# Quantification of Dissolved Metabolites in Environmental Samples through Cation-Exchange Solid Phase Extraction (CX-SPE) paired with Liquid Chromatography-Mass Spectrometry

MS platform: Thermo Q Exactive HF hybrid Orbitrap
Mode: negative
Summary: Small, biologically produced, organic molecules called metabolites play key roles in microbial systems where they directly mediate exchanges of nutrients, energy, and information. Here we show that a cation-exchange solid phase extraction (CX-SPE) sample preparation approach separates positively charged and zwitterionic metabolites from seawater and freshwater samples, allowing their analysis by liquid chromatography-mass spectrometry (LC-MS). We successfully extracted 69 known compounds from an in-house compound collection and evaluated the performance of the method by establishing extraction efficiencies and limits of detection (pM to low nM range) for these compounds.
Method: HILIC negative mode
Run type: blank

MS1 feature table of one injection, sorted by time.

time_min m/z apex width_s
2.24 93.018 2.0e5 5
2.24 93.000 1.9e5 5
2.24 166.081 1.9e5 4
2.24 115.039 1.3e5 7
2.24 201.113 1.2e5 7
2.24 185.035 1.2e5 6
2.24 205.025 1.1e5 7
2.24 174.970 1.1e5 6
2.24 215.093 1.1e5 9
2.24 168.094 1.0e5 4
2.24 108.044 1.0e5 8
2.24 139.039 8.6e4 5
2.24 222.077 7.9e4 12
2.24 139.092 7.6e4 4
2.24 205.051 7.5e4 10
2.24 148.070 6.0e4 12
2.24 116.071 5.1e4 12
2.24 161.060 5.0e4 7
2.24 180.103 5.0e4 5
2.24 261.114 4.6e4 25
2.24 96.044 4.1e4 16
2.24 124.039 4.0e4 6
2.25 136.040 2.4e5 7
2.25 206.082 2.3e5 5
2.25 235.025 2.1e5 4
2.25 137.035 2.1e5 10
2.25 150.055 2.0e5 4
2.25 127.075 2.0e5 10
2.25 123.044 1.9e5 5
2.25 170.082 1.9e5 5
2.25 178.050 1.8e5 4
2.25 187.051 1.7e5 5
2.25 164.071 1.7e5 6
2.25 241.145 1.7e5 5
2.25 154.087 1.7e5 58
2.25 113.060 1.6e5 8
2.25 97.065 1.5e5 4
2.25 113.023 1.5e5 4
2.25 99.080 1.4e5 3
2.25 220.061 1.4e5 7
